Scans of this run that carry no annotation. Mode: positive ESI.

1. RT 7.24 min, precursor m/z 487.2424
productMz: [149.0961,311.1506,167.1078,150.0995,293.1360,141.0902,121.1031,312.1432,159.1002,127.0372]
y: [100,26,20,8,7,6,5,5,5,4]

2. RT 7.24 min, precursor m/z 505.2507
productMz: [149.0966,311.1480,167.1073,141.0926,329.1578,293.1364,159.1001,312.1481,81.0680,150.0997]
y: [100,61,43,19,17,15,12,9,8,8]

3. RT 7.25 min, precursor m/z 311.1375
productMz: [149.0947,93.0700,121.1016,85.0286,79.0543,150.0978,69.0323,81.0319,167.1052,105.0660]
y: [100,60,53,22,19,12,12,11,10,8]

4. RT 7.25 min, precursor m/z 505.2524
productMz: [149.0956,311.1479,167.1078,329.1554,141.0909,150.0995,293.1369,312.1498,81.0688,159.1041]
y: [100,58,38,22,13,11,9,8,8,6]

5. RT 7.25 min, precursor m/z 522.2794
productMz: [311.1482,149.0959,167.1077,329.1615,159.1017,81.0681,312.1536,293.1402,150.1018,141.0885]
y: [100,93,48,34,16,14,13,11,11,9]

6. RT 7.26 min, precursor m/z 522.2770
productMz: [149.0958,311.1480,167.1074,329.1573,312.1519,293.1389,81.0683,150.0982,159.1021,141.0894]
y: [100,99,57,42,18,12,12,10,9,8]

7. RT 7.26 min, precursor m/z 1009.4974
productMz: [487.2508,311.1490,329.1571,505.2664,488.2552,312.1542,177.1073,506.2682,469.2492,489.2497]
y: [100,95,27,27,25,14,13,12,7,7]

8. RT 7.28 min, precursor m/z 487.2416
productMz: [149.0960,311.1481,167.1046,293.1390,141.0925,150.0990,312.1530,121.1023,159.1048,93.0698]
y: [100,28,21,11,10,9,5,4,3,3]

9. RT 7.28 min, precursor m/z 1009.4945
productMz: [487.2542,311.1492,505.2609,488.2512,329.1594,312.1549,177.1135,469.2381,506.2598,167.1050]
y: [100,76,31,29,26,13,13,11,8,6]

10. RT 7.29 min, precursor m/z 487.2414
productMz: [149.0960,311.1498,167.1073,293.1372,141.0906,150.0999,312.1536,159.1012,121.1007,168.1105]
y: [100,29,20,13,10,10,7,6,4,4]

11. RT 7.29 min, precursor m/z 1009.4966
productMz: [487.2520,311.1466,488.2619,329.1602,505.2605,177.1176,469.2431,312.1573,506.2711,293.1427]
y: [100,73,31,30,26,12,10,8,6,5]

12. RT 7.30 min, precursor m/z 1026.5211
productMz: [487.2512,505.2667,522.2864,311.1473,488.2594,506.2565,523.2979,329.1592,507.2639,524.2933]
y: [100,93,69,31,25,20,18,9,6,6]

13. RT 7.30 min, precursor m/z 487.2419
productMz: [149.0959,311.1500,167.1072,293.1398,141.0916,150.0998,312.1512,121.0992,159.1028,127.0376]
y: [100,29,23,10,10,9,6,5,5,3]

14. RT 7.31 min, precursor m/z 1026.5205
productMz: [487.2514,505.2625,522.2886,311.1439,488.2519,506.2769,523.2928,329.1609,469.2362,312.1538]
y: [100,76,59,28,23,21,17,16,8,6]

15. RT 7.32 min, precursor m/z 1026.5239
productMz: [487.2529,505.2658,522.2892,506.2691,311.1479,488.2494,523.2929,329.1600,177.1164,469.2476]
y: [100,60,56,24,23,23,15,10,5,4]

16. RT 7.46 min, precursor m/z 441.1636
productMz: [131.0492,293.0977,149.0591,132.0541,275.0809,97.0273,294.1330,113.0606,257.0779]
y: [100,18,12,6,5,5,5,4,4]

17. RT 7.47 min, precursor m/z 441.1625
productMz: [131.0479,293.0985,132.0535,149.0605,275.0910,85.0284,109.0285,115.0362,339.1132,103.0531]
y: [100,16,13,10,8,6,5,5,4,3]

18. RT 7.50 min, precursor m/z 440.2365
productMz: [131.0493,163.0596,133.0468,73.0275,85.0276,293.1016,149.0561,145.0485,132.0482,69.0692]
y: [100,22,21,19,18,16,16,14,14,11]

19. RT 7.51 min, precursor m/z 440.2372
productMz: [131.0494,85.0278,73.0289,133.0475,111.1187,145.0519,97.0267,293.0959,149.0567,69.0720]
y: [100,41,31,31,26,20,18,15,15,14]

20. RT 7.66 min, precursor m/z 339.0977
productMz: [177.0541,145.0273,178.0551,97.0301,146.0349,99.0395,127.0345,302.1632,85.0264,109.0834]
y: [100,32,15,12,6,5,5,5,5,4]

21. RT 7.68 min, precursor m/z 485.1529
productMz: [177.0529,85.0273,71.0483,129.0540,339.1018,178.0556,149.0921,127.0366,81.0629,147.0655]
y: [100,33,26,16,12,9,9,7,5,5]

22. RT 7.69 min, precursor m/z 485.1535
productMz: [177.0542,85.0285,71.0482,129.0524,339.1048,178.0575,147.0648,145.0290,149.0981,141.0878]
y: [100,30,24,21,14,12,9,9,5,5]

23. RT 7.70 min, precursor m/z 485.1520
productMz: [177.0543,85.0287,71.0475,178.0590,339.1062,129.0561,145.0255,323.1217,193.0820,199.0791]
y: [100,30,15,14,12,10,5,4,4,4]

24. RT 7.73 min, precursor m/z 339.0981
productMz: [177.0529,145.0277,178.0601,117.0331,85.0258,97.0293,173.1257,99.0437,101.0246,325.1068]
y: [100,33,13,7,5,5,4,4,3,3]

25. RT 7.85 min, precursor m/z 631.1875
productMz: [149.0964,303.0485,167.1072,329.1596,81.0696,311.1478,293.1383,150.0992,168.1088,304.0490]
y: [100,83,68,30,30,28,23,11,10,9]

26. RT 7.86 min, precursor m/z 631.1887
productMz: [149.0964,303.0511,167.1049,311.1488,81.0698,329.1611,293.1362,304.0537,168.1102,150.0992]
y: [100,86,65,29,26,23,23,13,12,10]

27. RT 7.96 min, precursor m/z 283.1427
productMz: [85.0642,121.0644,135.0778,107.0487,163.0729,93.0684,81.0714,107.0847,236.1398,117.0734]
y: [100,53,51,41,31,27,21,19,17,17]

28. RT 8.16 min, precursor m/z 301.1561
productMz: [85.0642,135.0800,107.0498,163.0732,107.0822,121.0680,249.1519,181.0840,71.0112,205.1270]
y: [100,50,46,37,30,28,25,22,21,19]

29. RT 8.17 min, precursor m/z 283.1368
productMz: [85.0651,121.0644,107.0509,135.0787,107.0852,163.0761,205.1214,81.0708,93.0684,185.0801]
y: [100,59,53,37,34,32,27,21,20,19]

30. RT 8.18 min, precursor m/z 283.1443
productMz: [85.0641,121.0649,185.0806,135.0810,163.0745,107.0493,91.0525,107.0860,79.0547,93.0691]
y: [100,72,48,37,34,32,25,24,23,22]

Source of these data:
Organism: Eremophila obovata
Instrument: micrOTOF-Q II
This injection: setting: eremean; material: leaf extract; phylogenetic clade: h10
Project: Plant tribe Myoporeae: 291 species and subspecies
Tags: Eremophila, Scrophulariaceae, Myoporeae, diterpenoid, serrulatane, viscidane
